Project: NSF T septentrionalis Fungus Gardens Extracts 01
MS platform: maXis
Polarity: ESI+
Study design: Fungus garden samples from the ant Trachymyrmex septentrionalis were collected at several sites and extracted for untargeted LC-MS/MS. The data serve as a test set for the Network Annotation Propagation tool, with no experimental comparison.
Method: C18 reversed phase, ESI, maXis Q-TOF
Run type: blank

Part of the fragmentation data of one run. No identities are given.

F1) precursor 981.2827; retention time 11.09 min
strong (>30%): 429.0873 415.0359 360.0280 359.0336 356.0713 355.0712 299.0612 239.0979
medium (5-30%): 503.1090 417.0274 416.0385 301.0591 300.0757 225.0417

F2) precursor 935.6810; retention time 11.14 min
strong (>30%): 879.7298 877.7258
medium (5-30%): 932.7798 932.2631 931.7314 881.7527 878.7330 875.7097 763.5868 663.6021 635.4781 629.5348 603.5240 305.2826

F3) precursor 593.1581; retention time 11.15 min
strong (>30%): 355.0673 310.3090 299.0621 285.0108 267.0007
medium (5-30%): 419.9988 418.9962 402.9757 355.3682 311.3144 303.0304 300.0634 239.1013 223.0644

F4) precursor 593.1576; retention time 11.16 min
strong (>30%): 327.3376 311.3109 310.3079 285.0092 268.9790
medium (5-30%): 576.5449 418.9951 373.0749 355.0669 300.0616 299.0600 240.1067 239.0939 221.0833

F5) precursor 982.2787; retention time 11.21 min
strong (>30%): 503.1087 430.0838 429.0885 415.0331 359.0353 357.0712 355.0675 300.0616 299.0629 285.0072 281.0506
medium (5-30%): 431.0866 416.0365 301.0674

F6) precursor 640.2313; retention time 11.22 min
strong (>30%): 237.0797
medium (5-30%): 312.1009 303.0300 240.0761 239.0825 238.0809 225.0385 191.0047
weak (<5%): 638.5324 385.1103 327.3270 310.3004 281.0550 227.0237

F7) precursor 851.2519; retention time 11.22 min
strong (>30%): 808.0056 359.0316 355.0734 239.0920
medium (5-30%): 639.0756 551.0033 416.0382 373.0885 371.1063 361.0263 356.0701 299.0602 237.0812 225.0468

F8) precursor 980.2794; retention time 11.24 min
strong (>30%): 503.1080 430.0930 429.0927 415.0376 359.0288 356.0724 355.0712 342.0173 300.0652 299.0588 281.0482 239.0956 225.0458 221.0817

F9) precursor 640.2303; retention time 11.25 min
strong (>30%): 237.0790
medium (5-30%): 313.1016 311.1005 299.0662 256.0946 239.0834 238.0792 225.0485 223.0677
weak (<5%): 441.3516 238.1286 227.0824 210.1858 201.0069

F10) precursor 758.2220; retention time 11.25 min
strong (>30%): 415.0413 359.0298 299.0629
medium (5-30%): 429.0918 416.0436 360.0616 360.0292 356.0710 355.0665 341.0182 282.0447 281.0481 225.0442 221.0862

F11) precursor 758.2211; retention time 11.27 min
strong (>30%): 415.0410 359.0255 341.0198 300.0611 299.0623 281.0515 239.0924
medium (5-30%): 430.0935 429.0860 416.0323 356.0697 355.0716 301.0582 241.0920

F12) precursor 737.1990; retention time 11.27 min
strong (>30%): 737.1964 735.2090 240.0785 239.0779 238.0799 237.0781
medium (5-30%): 735.4379 314.0970 313.0976 301.0567 285.0444 241.0756 224.0588 223.0676

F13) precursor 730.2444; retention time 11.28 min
strong (>30%): 237.0794
medium (5-30%): 239.0777 238.0805
weak (<5%): 311.0986 223.0646

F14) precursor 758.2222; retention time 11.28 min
strong (>30%): 415.0373 359.0288 355.0722 299.0617 281.0508 239.0947
medium (5-30%): 429.0899 417.0350 416.0376 360.0273 356.0667 341.0195 300.0612 225.0439

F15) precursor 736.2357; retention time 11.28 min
strong (>30%): 239.0762 238.0801 237.0785
medium (5-30%): 312.0945 311.0982 281.0500 241.0764 240.0784 225.0593 223.0646 207.0681
weak (<5%): 432.0793 225.0430 224.0602

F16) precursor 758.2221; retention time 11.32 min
strong (>30%): 415.0367 359.0291 355.0694 299.0622 281.0516 239.0951
medium (5-30%): 429.0886 416.0380 360.0302 344.9765 341.0187 300.0624 225.0431 221.0844

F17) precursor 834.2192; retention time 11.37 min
strong (>30%): 359.0280 356.0692 355.0719 299.0633 223.0637
medium (5-30%): 429.0916 371.0995 360.0293 357.0678 341.0199 300.0645 285.0112 281.0522 225.0422

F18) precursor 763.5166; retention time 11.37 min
strong (>30%): 431.0874 417.0419 415.0387 362.0249 361.0328 359.0299 301.0584 300.0593 299.0646 283.0508 281.0504 239.0942
medium (5-30%): 416.0330 225.0421

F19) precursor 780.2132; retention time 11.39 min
strong (>30%): 780.2072 431.0858 361.0288 360.0314 359.0249 358.0685 357.0682 356.0695 355.0690 301.0592
medium (5-30%): 300.0657 299.0648 287.0080 285.0071

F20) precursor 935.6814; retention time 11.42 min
strong (>30%): 879.7406 878.7209 877.7227 870.2358 869.2219
medium (5-30%): 933.2213 875.2643 875.2153 874.2237 873.2176 872.2124 871.2325 541.1296 447.1203

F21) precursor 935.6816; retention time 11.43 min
strong (>30%): 878.7214 877.7183
medium (5-30%): 881.7434 879.7445 876.6830 875.7248 873.2447 871.1990 869.2301 863.6464 597.4896 233.1663 227.0357 197.1286

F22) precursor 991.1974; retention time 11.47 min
strong (>30%): 991.1909 989.1860
medium (5-30%): 943.7231 877.7266 853.7194 547.4081 523.2963 419.1716 419.0378 371.1185 371.0985 355.0671 301.0573 241.1047

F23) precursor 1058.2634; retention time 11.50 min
strong (>30%): 1005.2436 1004.2444 1003.2420
medium (5-30%): 832.0409 817.9965 744.9776 742.9753 730.9075 429.0862 371.1006 359.0347 355.0698 299.0671 281.0542

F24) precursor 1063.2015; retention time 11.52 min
strong (>30%): 1006.2452 1005.2452 1004.2452 1003.2454
medium (5-30%): 1008.2429 1007.2369
weak (<5%): 1009.2112 1004.3795 1003.3477

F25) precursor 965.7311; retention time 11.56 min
strong (>30%): 908.7823 907.7709
medium (5-30%): 962.2737 909.8275 909.7822 907.8710 905.7509 904.7671 903.7549 902.7095 761.5394 625.5205 621.5160 183.1320

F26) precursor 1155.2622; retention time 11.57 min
strong (>30%): 1155.2660 1153.2557 371.1020 299.0583
medium (5-30%): 445.1273 432.0860 430.1099 430.0804 376.0896 358.0685 357.0729 355.0710 297.0876 223.0701

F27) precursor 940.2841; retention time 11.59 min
strong (>30%): 882.7546 429.0851 371.0984 359.0314 356.0721 355.0723 237.0779
medium (5-30%): 881.7505 878.7249 361.0251 357.0621 300.0641 299.0672 285.0139

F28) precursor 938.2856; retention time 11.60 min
strong (>30%): 429.0895 359.0279 356.0706 355.0714 299.0605 237.0794
medium (5-30%): 877.7260 445.1161 371.1008 357.0715 341.0127 285.0089 239.0935 238.0783

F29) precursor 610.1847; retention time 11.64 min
strong (>30%): 357.0681 356.0733 355.0674 299.0617 285.0110
medium (5-30%): 415.0411 400.9794 344.9829 300.0632 281.0522 268.9785 266.9987 239.0949 221.0867

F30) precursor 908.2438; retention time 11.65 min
strong (>30%): 429.0893 359.0321 357.0679 356.0688 355.0699 299.0617 285.0083 240.0944 239.0944 225.0462
medium (5-30%): 430.0984 360.0310 358.0719 300.0630

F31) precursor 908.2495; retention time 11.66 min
strong (>30%): 429.0891 359.0296 356.0708 355.0695 299.0634
medium (5-30%): 430.0874 371.0983 361.0262 357.0675 281.0551 240.0947 239.0928 225.0457 221.0835

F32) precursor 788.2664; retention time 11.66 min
strong (>30%): 237.0780
medium (5-30%): 786.5292 786.0345 785.1495 784.6081 756.5466 467.2619 356.0713 311.1100 241.0842 238.0811 226.0578 225.0446 223.0644

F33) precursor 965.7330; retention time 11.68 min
strong (>30%): 908.7648 907.7723
medium (5-30%): 964.2145 909.7805 909.6940 904.7320 903.7536 817.3163 801.5539 626.5045 625.5089 609.0228 603.5392 546.4917

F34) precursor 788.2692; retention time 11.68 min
strong (>30%): 355.0659 285.0236 237.0802
medium (5-30%): 786.0455 785.7919 785.7132 759.5477 429.0930 312.0953 311.0998 265.1412 239.0757 238.0839 223.0684

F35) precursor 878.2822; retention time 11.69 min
strong (>30%): 237.0780
medium (5-30%): 311.0971 239.0769 238.0801 223.0635

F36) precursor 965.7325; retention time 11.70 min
strong (>30%): 908.7745 907.7725 904.7398 903.7374
medium (5-30%): 961.8193 910.7587 909.7703 908.9053 905.7420 901.7369 699.5009 625.5110 621.4857 304.2307

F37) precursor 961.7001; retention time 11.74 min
strong (>30%): 907.7695 904.7549 903.7462 901.7181
medium (5-30%): 959.6426 908.2390 905.7404 902.7290 875.5846 845.6446 573.4285 312.0904 297.1605 284.9655

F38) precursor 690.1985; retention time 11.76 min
strong (>30%): 431.0866 362.0274 361.0252 360.0285 359.0304 358.0674 357.0680 343.0149 239.0944 225.0434
medium (5-30%): 355.0695 344.0169 342.0198 341.0174

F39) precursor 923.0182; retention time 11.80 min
strong (>30%): 923.0149 355.0760 299.0604
medium (5-30%): 602.5349 429.0788 416.0418 372.0991 371.1040 359.0325 300.0580 294.0629 293.0657 285.0101 239.0977

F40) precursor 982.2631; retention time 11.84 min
strong (>30%): 355.0689 341.0215 281.0511
medium (5-30%): 685.0103 683.0043 503.1015 445.1157 429.0952 373.0865 371.0941 359.0366 356.0706 299.0759 221.0913

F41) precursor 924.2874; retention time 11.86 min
strong (>30%): 922.0062 371.1001 357.0707 355.0710
medium (5-30%): 431.0842 429.0864 373.0934 361.0275 360.0322 359.0285 358.0670 356.0716 301.0598 299.0595

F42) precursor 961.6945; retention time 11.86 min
strong (>30%): 904.7364 903.7382 902.7288 901.7279
medium (5-30%): 961.7056 960.1325 908.7576 907.7791 905.7463 626.5229 621.4723 601.5110 589.5153 304.2108

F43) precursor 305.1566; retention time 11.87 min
strong (>30%): 305.1596
medium (5-30%): 286.2258 236.9030 227.1539 221.9195

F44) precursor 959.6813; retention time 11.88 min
strong (>30%): 903.7360 902.7313 901.7242
medium (5-30%): 905.7177 904.7347 640.9357 621.4661 553.9939 286.0157
weak (<5%): 894.8336 890.6066 599.5718 539.3431 356.0803

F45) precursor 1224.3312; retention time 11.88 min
strong (>30%): 445.1276 430.0928 429.0862 372.0995 371.1014 355.0737 299.0610
medium (5-30%): 563.0898 431.0818 415.0262 373.0887 357.0574 300.0604 239.1038

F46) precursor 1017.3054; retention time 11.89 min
strong (>30%): 430.0883 429.0883 360.0292 359.0307 357.0666 356.0711 355.0690 237.0794
medium (5-30%): 372.1035 371.0994 358.0687 300.0629 299.0602 238.0803

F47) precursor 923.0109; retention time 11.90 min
strong (>30%): 923.0094 445.1208 430.0863 371.1010 356.0712 355.0700
medium (5-30%): 603.5311 599.4965 431.0771 429.0875 359.0354 299.0573 297.0822 266.9987

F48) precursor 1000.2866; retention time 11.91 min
strong (>30%): 429.0941 355.0710 239.0948
medium (5-30%): 996.1813 836.4652 431.0826 430.0926 371.1022 360.0290 356.0739 299.0578 283.2709 225.0455 223.0770

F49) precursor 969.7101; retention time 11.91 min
strong (>30%): 907.7832 902.7291 901.7236
medium (5-30%): 909.7953 908.7753 905.7336 904.7406 903.7310 901.9283 845.1030 758.0344 711.1492 549.0155 416.0744

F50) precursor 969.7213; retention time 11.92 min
strong (>30%): 908.7775 907.7667 902.7369 901.7244
medium (5-30%): 967.6306 909.7751 903.7236 902.9081 853.7001 683.0093 622.7330 621.4866 476.0045 356.0674

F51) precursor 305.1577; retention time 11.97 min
strong (>30%): 305.1557
medium (5-30%): 234.9015 194.0942 179.0819

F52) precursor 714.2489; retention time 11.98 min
strong (>30%): 237.0785
medium (5-30%): 239.0768 238.0797
weak (<5%): 311.0966 301.0635 299.0603 223.0682

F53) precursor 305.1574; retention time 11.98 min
strong (>30%): 305.1555
medium (5-30%): 303.1590 251.9171 244.1598
weak (<5%): 250.0844 224.7603

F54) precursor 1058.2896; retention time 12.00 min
strong (>30%): 429.0883 359.0253 356.0689 355.0704 299.0608 225.0440
medium (5-30%): 818.0004 493.0184 371.1020 357.0598 341.0200 301.0525 239.0888 223.0637

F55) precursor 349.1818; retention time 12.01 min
strong (>30%): 347.4052 347.1764 292.1748 229.1380 217.0970 185.1287

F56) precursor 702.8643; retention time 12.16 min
strong (>30%): 226.9510
medium (5-30%): 667.9621 638.3337 573.4031 572.8898 437.2256 375.8507 364.9124 362.9284 316.9714 312.2573 306.8955 252.8547 228.9523

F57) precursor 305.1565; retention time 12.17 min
strong (>30%): 305.1573
medium (5-30%): 249.1460 242.1684 217.1127 202.8710 201.0931 176.8533 172.0947
weak (<5%): 288.6803

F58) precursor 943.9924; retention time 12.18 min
strong (>30%): 943.9976 682.6566
medium (5-30%): 880.3849 878.3788 852.5194 834.4076 705.4169 680.6560 637.6210 559.4615 515.7481 400.3783 274.7881 240.9791

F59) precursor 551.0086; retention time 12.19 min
strong (>30%): 548.4926 537.0093 524.9686 523.9222 520.5045 478.8120 453.9736 441.9738 424.4527 417.7115 390.6889 329.9576 238.9099 191.1795

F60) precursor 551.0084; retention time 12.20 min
strong (>30%): 497.4741 454.4956 453.9739 441.4993 441.4591 424.9747 415.9781 399.4676 366.7846 335.0654 297.1403 232.8876 186.0402 168.9415

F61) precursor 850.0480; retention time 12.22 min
strong (>30%): 808.9922 808.0088
medium (5-30%): 810.0303 763.0497 688.0963 682.3354 681.7370 666.5570 654.9005 576.6064 560.7566 519.7585 492.2918 216.9541

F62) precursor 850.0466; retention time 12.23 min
strong (>30%): 807.9957
medium (5-30%): 809.0040 750.5080 749.5104 745.4608 738.4432 700.8669 550.5998 549.0417 458.8528 453.2954 432.9219 256.8855 214.9136

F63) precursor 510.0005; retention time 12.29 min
strong (>30%): 508.0034 507.4939 498.4873 466.3134 453.9539 434.4923 424.7057 424.4859 404.4977 395.4729 386.4760 369.2724 352.2876 229.0060

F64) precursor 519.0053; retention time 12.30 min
strong (>30%): 480.4867 442.4844 439.8664 433.6934 424.4697 395.4846 392.0779 386.7438 386.6592 386.4722 380.2805 377.9665 365.1922 336.7799

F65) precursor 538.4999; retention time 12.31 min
strong (>30%): 498.4924 490.7371 480.4701 470.1148 442.4859 424.4756 422.4534 414.8506 404.4882 334.7245 328.8189 317.0044 299.0594 232.0162

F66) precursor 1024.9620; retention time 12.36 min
strong (>30%): 1001.9413
medium (5-30%): 1011.9257 1006.9808 1005.9572 1003.9434 983.9363 939.9388 921.9890 883.4785 843.7280 818.9086 813.1670 244.9094 230.8880

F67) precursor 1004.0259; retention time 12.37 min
strong (>30%): 943.9915
medium (5-30%): 1001.9231 968.4615 946.0602 944.9874 944.1118 940.5129 922.0115 908.3261 901.9819 716.8351 637.6161 246.9094 230.8968

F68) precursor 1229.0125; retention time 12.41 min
strong (>30%): 1229.0126 921.9998
medium (5-30%): 1148.8788 1075.7234 1017.1713 978.5544 976.9742 832.5538 740.1805 653.2994 651.6089 499.7831 440.8599 247.8597

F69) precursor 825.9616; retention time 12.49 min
strong (>30%): 825.9606
medium (5-30%): 788.7701 770.2420 743.7227 733.6787 693.9462 624.6962 616.7890 567.6767 508.0823 470.9150 356.9108 333.9771 263.8288

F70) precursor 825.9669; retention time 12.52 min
strong (>30%): 825.9671
medium (5-30%): 823.0240 822.0138 718.7142 693.9323 684.4882 662.3563 569.5431 547.2979 468.9314 373.8000 364.6646 340.9460 240.9938

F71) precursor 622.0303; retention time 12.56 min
strong (>30%): 622.0248
medium (5-30%): 551.4510 540.0014 513.5978 501.5428 477.9877 445.6883 434.2778 413.9718 398.9641 391.4785 353.1465 349.9619 245.1407

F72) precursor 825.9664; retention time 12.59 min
strong (>30%): 825.9701
medium (5-30%): 823.0335 822.0814 822.0079 713.6403 695.9360 660.4087 612.9290 590.9238 536.5983 532.8181 422.7836 354.1113 331.8244

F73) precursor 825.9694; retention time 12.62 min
strong (>30%): 825.9665
medium (5-30%): 822.0208 818.1392 692.6699 659.6296 658.6290 616.6610 534.8234 490.7325 482.8176 475.1973 460.9001 453.9771 291.1710

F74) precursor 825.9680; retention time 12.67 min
strong (>30%): 825.9740
medium (5-30%): 823.0222 822.0247 757.6353 734.7809 729.3309 693.9474 659.7733 618.8040 490.8034 477.8914 453.8442 402.0616 338.0268

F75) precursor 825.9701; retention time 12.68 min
strong (>30%): 825.9706
medium (5-30%): 822.0107 728.8568 695.9412 678.6719 677.9219 673.6583 550.6956 550.6627 525.9793 501.3842 497.1899 332.0184 287.9349

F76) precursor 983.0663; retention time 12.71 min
strong (>30%): 922.0086
medium (5-30%): 979.9352 943.9971 925.0311 923.2458 923.0010 922.1080 873.0063 858.5690 845.5431 815.6890 681.9571 524.9676 429.8828

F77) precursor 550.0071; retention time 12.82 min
strong (>30%): 481.4926 473.2741 473.0336 469.4442 451.4928 443.0021 433.9394 432.4584 424.4675 409.9841 371.1026 346.0309 319.9481 184.9466

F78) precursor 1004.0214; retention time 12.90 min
strong (>30%): 943.9905
medium (5-30%): 945.9952 944.9910 922.0701 909.7958 841.7568 807.4070 769.9527 751.6539 750.7720 740.9890 737.7758 453.8608
weak (<5%): 854.6933

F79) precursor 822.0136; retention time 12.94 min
strong (>30%): 822.0244 748.8212 719.0515 693.9969 688.7067 630.7341 627.7462 601.7773 575.2404 564.9467 562.9136 442.9133 354.9169 342.9260

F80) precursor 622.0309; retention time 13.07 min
strong (>30%): 622.0262
medium (5-30%): 562.0930 479.9882 477.9972 456.9027 455.7783 447.8274 427.0392 416.9539 415.1241 413.9679 411.9741 358.8742 298.9199

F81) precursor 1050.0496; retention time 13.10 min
strong (>30%): 922.0076
medium (5-30%): 1047.9154 1031.9567 1029.9036 1026.0457 1011.9126 1005.9464 944.0008 923.0051 834.5532 813.7908 604.7319 504.1708 315.0217

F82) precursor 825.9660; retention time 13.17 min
strong (>30%): 825.9724
medium (5-30%): 824.0205 822.0321 736.1934 702.8958 694.1565 675.6916 581.9224 558.8120 542.7286 493.9797 491.0500 429.0757 428.8986

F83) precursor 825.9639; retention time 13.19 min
strong (>30%): 825.9672
medium (5-30%): 824.0362 822.0211 703.1523 688.9836 667.8075 644.7485 632.0906 624.6626 618.9139 614.6974 572.9443 524.0854 514.7671

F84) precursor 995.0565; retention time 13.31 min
strong (>30%): 922.0042
medium (5-30%): 988.6888 923.0793 869.7234 789.6884 773.0155 635.3199 557.8270 535.6620 458.8892 423.3324 391.9198 387.4379 365.1190

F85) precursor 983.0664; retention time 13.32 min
strong (>30%): 922.0109
medium (5-30%): 943.9925 940.5701 923.0261 922.9409 854.5369 796.7167 795.5727 788.9359 750.0947 673.0092 614.8014 597.7253 357.0556

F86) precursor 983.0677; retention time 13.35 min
strong (>30%): 944.0043 922.0115
medium (5-30%): 923.0043 858.5971 805.1829 792.7988 713.6983 635.7268 625.8355 611.0320 575.2296 521.9539 429.9800 350.9476

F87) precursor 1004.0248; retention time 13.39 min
strong (>30%): 945.0019 943.9902
medium (5-30%): 995.9149 944.0885 872.0764 868.6683 833.9860 768.1042 658.9172 544.0068 399.3285 395.4860 359.1162 289.1371

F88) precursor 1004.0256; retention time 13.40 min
strong (>30%): 943.9991
medium (5-30%): 944.9951 933.8597 893.5397 864.9421 834.7863 820.6335 805.7564 790.6418 752.2283 660.8859 485.7469 428.0556 418.8564

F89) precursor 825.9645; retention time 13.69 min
strong (>30%): 825.9706
medium (5-30%): 822.0167 788.7709 692.7654 682.7138 656.6409 616.7874 610.8499 581.9186 557.9167 545.8625 538.5508 507.8400 506.8052

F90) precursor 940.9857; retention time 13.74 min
strong (>30%): 848.5839 839.9969 838.8480 765.8121 726.6664 705.8495 679.3864 678.0003 582.7092 507.4987 498.9859 480.4856 477.9245 442.4778

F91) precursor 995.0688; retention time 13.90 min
strong (>30%): 922.0071
medium (5-30%): 923.0172 867.9488 863.6162 840.6193 786.2545 770.8464 708.7904 677.9716 589.8517 560.8135 487.8748 421.3681 256.0560

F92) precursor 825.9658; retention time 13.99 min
strong (>30%): 825.9684
medium (5-30%): 824.0220 823.0480 822.0142 657.0473 625.3193 611.0135 610.8907 607.8170 546.8270 461.8940 452.1131 418.9557 279.1461

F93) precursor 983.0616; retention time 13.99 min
strong (>30%): 922.0078
medium (5-30%): 944.9791 944.0080 923.0134 922.1329 902.0102 815.6125 807.9957 804.5981 796.9788 736.9864 707.0425 677.9726 654.6569
